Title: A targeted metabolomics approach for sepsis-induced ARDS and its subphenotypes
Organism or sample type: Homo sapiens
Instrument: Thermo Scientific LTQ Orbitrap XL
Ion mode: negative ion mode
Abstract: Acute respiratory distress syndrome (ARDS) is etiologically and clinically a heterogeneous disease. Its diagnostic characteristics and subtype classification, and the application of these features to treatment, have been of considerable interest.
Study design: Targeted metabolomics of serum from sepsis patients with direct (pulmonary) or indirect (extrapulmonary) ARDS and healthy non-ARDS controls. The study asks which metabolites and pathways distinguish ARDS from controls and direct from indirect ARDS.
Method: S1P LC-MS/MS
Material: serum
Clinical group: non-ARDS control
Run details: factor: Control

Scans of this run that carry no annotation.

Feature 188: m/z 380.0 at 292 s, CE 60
m/z 77.1 (6) / 77.1 (7) / 77.1 (7) / 79.0 (56) / 93.3 (7) / 93.3 (6) / 101.2 (6) / 101.2 (6) / 105.6 (6) / 105.6 (9) / 115.1 (7) / 115.1 (10) / 115.2 (8) / 145.7 (6) / 145.7 (10) / 175.0 (100) / 277.1 (13) / 311.2 (91) / 312.2 (15) / 373.1 (5) / 378.2 (87) / 380.3 (39).

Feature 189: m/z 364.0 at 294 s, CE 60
m/z 79.0 (2) / 159.0 (2) / 297.2 (2) / 297.2 (11) / 307.1 (100) / 321.3 (6) / 349.2 (64) / 364.2 (7).

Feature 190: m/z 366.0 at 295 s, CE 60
m/z 79.0 (2) / 297.2 (2) / 297.2 (6) / 307.1 (100) / 308.1 (4) / 308.1 (3) / 321.3 (4) / 349.2 (62) / 350.2 (3) / 364.2 (4) / 366.2 (4).

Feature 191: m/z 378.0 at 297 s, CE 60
m/z 77.1 (8) / 77.1 (10) / 79.0 (43) / 93.3 (8) / 93.3 (10) / 93.3 (9) / 101.2 (8) / 105.0 (19) / 105.6 (7) / 105.6 (12) / 115.1 (10) / 115.2 (15) / 115.2 (12) / 145.7 (15) / 145.8 (8) / 172.9 (10) / 175.0 (100) / 277.1 (11) / 301.3 (12) / 311.2 (55) / 333.3 (14) / 373.1 (7) / 375.2 (8) / 378.2 (92).

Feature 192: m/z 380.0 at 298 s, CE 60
m/z 77.1 (5) / 79.0 (28) / 93.3 (5) / 105.6 (6) / 115.1 (5) / 115.1 (6) / 115.2 (4) / 115.2 (5) / 145.7 (6) / 175.0 (100) / 242.9 (4) / 277.1 (9) / 311.2 (69) / 312.2 (11) / 378.2 (44) / 380.3 (19).

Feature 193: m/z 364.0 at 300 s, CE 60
m/z 77.1 (2) / 79.0 (4) / 105.6 (2) / 115.1 (2) / 115.1 (3) / 115.2 (2) / 145.7 (2) / 159.0 (6) / 297.2 (3) / 297.2 (8) / 307.1 (100) / 321.3 (4) / 349.2 (64) / 364.2 (9).

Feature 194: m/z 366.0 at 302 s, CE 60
m/z 307.1 (100) / 308.1 (3) / 308.1 (2) / 349.2 (60) / 350.2 (2) / 364.2 (2).

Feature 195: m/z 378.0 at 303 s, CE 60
m/z 66.0 (10) / 77.1 (11) / 77.1 (13) / 77.1 (11) / 79.0 (38) / 93.3 (15) / 93.3 (12) / 105.0 (36) / 105.6 (12) / 105.6 (19) / 105.6 (12) / 113.0 (13) / 115.1 (14) / 115.1 (20) / 115.2 (16) / 145.7 (23) / 145.8 (12) / 169.0 (11) / 172.9 (14) / 175.0 (27) / 301.3 (28) / 333.3 (15) / 373.1 (13) / 375.2 (30) / 378.2 (100).

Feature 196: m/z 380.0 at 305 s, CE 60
m/z 77.1 (4) / 79.0 (15) / 93.3 (4) / 101.2 (4) / 105.6 (5) / 115.1 (4) / 115.1 (4) / 115.1 (7) / 115.2 (5) / 145.7 (7) / 175.0 (100) / 242.9 (4) / 277.1 (6) / 303.3 (5) / 311.2 (57) / 312.2 (8) / 335.3 (4) / 373.1 (4) / 378.2 (26) / 380.3 (9).

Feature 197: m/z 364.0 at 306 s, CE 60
m/z 77.1 (2) / 79.0 (4) / 93.3 (2) / 105.6 (3) / 115.1 (2) / 115.2 (3) / 115.2 (3) / 145.7 (3) / 145.8 (2) / 159.0 (12) / 255.2 (2) / 297.2 (4) / 297.2 (3) / 307.1 (100) / 321.3 (2) / 349.2 (63) / 364.2 (9).

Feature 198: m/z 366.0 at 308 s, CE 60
m/z 307.1 (100) / 308.1 (4) / 349.2 (61) / 350.2 (2).

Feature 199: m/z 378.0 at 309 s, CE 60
m/z 77.1 (14) / 77.1 (15) / 79.0 (43) / 93.3 (17) / 93.3 (14) / 101.2 (13) / 105.0 (39) / 105.6 (21) / 105.6 (16) / 113.0 (15) / 115.1 (18) / 115.1 (22) / 115.2 (18) / 115.2 (19) / 115.2 (15) / 145.7 (25) / 172.9 (14) / 301.3 (48) / 333.3 (18) / 373.1 (15) / 375.2 (56) / 375.3 (17) / 376.2 (14) / 378.2 (100).

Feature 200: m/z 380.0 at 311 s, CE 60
m/z 79.0 (11) / 115.1 (4) / 116.1 (5) / 145.7 (4) / 147.0 (4) / 175.0 (100) / 242.9 (5) / 303.3 (4) / 311.2 (38) / 312.2 (7) / 335.3 (5) / 377.2 (21) / 377.3 (5) / 378.2 (16) / 378.3 (5) / 380.3 (7) / 380.3 (11).

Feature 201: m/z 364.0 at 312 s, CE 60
m/z 77.1 (11) / 77.1 (12) / 79.0 (24) / 93.3 (11) / 93.3 (12) / 105.6 (18) / 105.6 (11) / 115.1 (13) / 115.1 (18) / 115.2 (14) / 145.7 (12) / 145.7 (18) / 159.0 (100) / 160.0 (11) / 227.0 (14) / 255.2 (11) / 307.1 (13) / 362.2 (22) / 364.2 (45).

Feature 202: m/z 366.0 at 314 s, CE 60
m/z 79.0 (2) / 92.9 (2) / 297.2 (3) / 307.1 (100) / 308.1 (7) / 308.1 (5) / 321.3 (3) / 349.2 (60) / 350.2 (5) / 364.2 (3) / 366.2 (4).

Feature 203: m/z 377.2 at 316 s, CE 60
m/z 66.0 (23) / 77.1 (33) / 77.1 (34) / 77.1 (29) / 79.0 (51) / 93.3 (30) / 93.3 (36) / 93.3 (29) / 101.2 (25) / 101.2 (33) / 105.0 (27) / 105.6 (41) / 115.1 (36) / 115.1 (49) / 115.2 (29) / 145.7 (27) / 145.7 (49) / 145.8 (25) / 190.3 (22) / 373.1 (26) / 375.2 (89) / 375.3 (70) / 377.2 (100) / 377.3 (62).

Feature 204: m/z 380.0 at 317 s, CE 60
m/z 66.0 (7) / 77.1 (8) / 77.1 (10) / 77.1 (10) / 79.0 (17) / 93.3 (8) / 93.3 (10) / 93.3 (9) / 101.2 (9) / 101.2 (9) / 105.6 (7) / 105.6 (11) / 115.1 (10) / 115.1 (15) / 115.2 (12) / 145.7 (9) / 145.7 (14) / 145.8 (9) / 175.0 (100) / 303.3 (7) / 311.2 (77) / 373.1 (8) / 377.3 (13) / 378.2 (34) / 380.3 (10).

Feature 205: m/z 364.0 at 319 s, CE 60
m/z 77.1 (8) / 77.1 (9) / 77.1 (9) / 79.0 (12) / 92.9 (11) / 93.3 (8) / 93.3 (9) / 101.2 (9) / 103.0 (11) / 105.6 (12) / 115.1 (10) / 115.1 (15) / 115.2 (10) / 145.7 (8) / 145.7 (14) / 159.0 (51) / 227.0 (7) / 297.2 (29) / 307.1 (100) / 327.3 (17) / 349.2 (63) / 364.2 (32).

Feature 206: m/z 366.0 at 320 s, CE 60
m/z 77.1 (2) / 79.0 (4) / 92.9 (5) / 93.3 (3) / 103.0 (4) / 105.6 (3) / 115.1 (4) / 115.2 (3) / 145.7 (4) / 297.2 (8) / 299.3 (8) / 307.1 (100) / 308.1 (8) / 308.1 (5) / 323.3 (3) / 349.2 (59) / 350.2 (5) / 364.2 (6) / 366.2 (5).

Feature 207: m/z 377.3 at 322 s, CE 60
m/z 66.0 (17) / 77.1 (17) / 77.1 (20) / 79.0 (33) / 93.3 (18) / 93.3 (18) / 101.2 (16) / 101.2 (16) / 105.0 (21) / 105.5 (15) / 105.6 (19) / 105.6 (17) / 115.1 (19) / 115.1 (28) / 115.2 (25) / 145.7 (17) / 145.7 (28) / 145.8 (17) / 190.3 (15) / 237.1 (15) / 373.1 (17) / 375.2 (25) / 377.2 (27) / 377.3 (100) / 377.3 (16).

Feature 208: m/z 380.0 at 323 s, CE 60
m/z 77.1 (5) / 77.1 (5) / 79.0 (8) / 93.3 (5) / 93.3 (5) / 101.2 (5) / 101.2 (5) / 105.5 (4) / 105.6 (6) / 108.0 (4) / 115.1 (5) / 115.1 (9) / 115.2 (6) / 145.7 (7) / 145.8 (5) / 147.0 (4) / 175.0 (100) / 242.9 (4) / 277.1 (5) / 311.2 (70) / 373.1 (5) / 377.3 (22) / 377.3 (7) / 378.2 (14) / 378.3 (6).

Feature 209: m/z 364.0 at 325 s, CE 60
m/z 77.1 (3) / 77.1 (3) / 79.0 (3) / 92.9 (4) / 93.3 (4) / 101.2 (3) / 101.2 (3) / 101.2 (3) / 103.0 (3) / 105.6 (4) / 115.2 (5) / 115.2 (3) / 145.7 (3) / 145.7 (5) / 145.8 (3) / 159.0 (21) / 227.0 (3) / 297.2 (9) / 307.1 (100) / 327.3 (5) / 349.2 (64) / 362.2 (3) / 364.2 (6).

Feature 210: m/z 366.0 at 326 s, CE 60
m/z 79.0 (2) / 92.9 (3) / 103.0 (3) / 105.6 (2) / 115.1 (3) / 145.7 (3) / 297.2 (6) / 307.1 (100) / 308.1 (9) / 308.1 (5) / 349.2 (59) / 350.2 (5) / 350.2 (5) / 364.2 (4) / 366.2 (3).

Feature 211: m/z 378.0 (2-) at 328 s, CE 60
m/z 77.1 (25) / 77.1 (29) / 79.0 (40) / 93.3 (22) / 93.3 (28) / 93.3 (26) / 101.2 (25) / 101.2 (28) / 105.0 (100) / 105.5 (21) / 105.6 (32) / 105.6 (24) / 113.0 (26) / 115.1 (29) / 115.2 (40) / 115.2 (33) / 145.7 (23) / 145.7 (39) / 145.8 (27) / 172.9 (24) / 175.0 (88) / 190.4 (20) / 373.1 (20) / 375.2 (27) / 378.2 (65).

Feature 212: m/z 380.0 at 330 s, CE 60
m/z 77.1 (3) / 77.1 (3) / 79.0 (6) / 93.3 (3) / 93.3 (3) / 101.2 (3) / 105.6 (4) / 115.1 (4) / 115.2 (4) / 115.2 (4) / 145.7 (4) / 145.8 (3) / 147.0 (3) / 175.0 (100) / 176.0 (3) / 242.9 (4) / 245.0 (7) / 277.1 (5) / 311.2 (42) / 312.2 (6) / 377.3 (4) / 378.2 (9) / 380.3 (3).

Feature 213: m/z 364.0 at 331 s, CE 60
m/z 92.9 (6) / 103.0 (5) / 105.6 (3) / 115.1 (2) / 115.1 (3) / 115.2 (3) / 145.7 (3) / 145.8 (2) / 159.0 (14) / 297.2 (8) / 307.1 (100) / 349.2 (60) / 364.2 (5).

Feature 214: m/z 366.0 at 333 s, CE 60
m/z 79.0 (3) / 92.9 (5) / 103.0 (5) / 297.2 (7) / 307.1 (100) / 308.1 (8) / 308.1 (5) / 349.2 (60) / 350.2 (6) / 364.2 (4) / 366.2 (3).

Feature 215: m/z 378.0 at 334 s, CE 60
m/z 77.1 (4) / 79.0 (8) / 93.3 (3) / 100.0 (4) / 101.2 (4) / 101.2 (4) / 103.0 (4) / 105.0 (20) / 105.6 (4) / 113.0 (6) / 115.1 (4) / 115.2 (5) / 115.2 (5) / 128.9 (4) / 145.7 (3) / 145.7 (6) / 145.8 (4) / 147.0 (4) / 172.9 (6) / 175.0 (100) / 242.9 (5) / 277.1 (5) / 311.2 (49) / 373.1 (3) / 378.2 (13).

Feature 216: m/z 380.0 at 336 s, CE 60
m/z 66.0 (3) / 77.1 (3) / 77.1 (3) / 79.0 (6) / 93.3 (3) / 101.2 (3) / 105.6 (3) / 115.1 (3) / 115.1 (4) / 115.2 (4) / 115.2 (4) / 115.2 (4) / 115.2 (3) / 145.7 (3) / 145.7 (5) / 145.7 (3) / 145.8 (3) / 175.0 (100) / 176.0 (3) / 242.9 (4) / 245.0 (9) / 277.1 (7) / 311.2 (51) / 312.2 (8) / 373.1 (3) / 378.2 (13) / 380.3 (4).

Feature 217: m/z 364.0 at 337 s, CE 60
m/z 92.9 (5) / 103.0 (4) / 115.1 (2) / 115.2 (2) / 145.7 (2) / 159.0 (11) / 297.2 (6) / 307.1 (100) / 349.2 (62) / 364.2 (4).
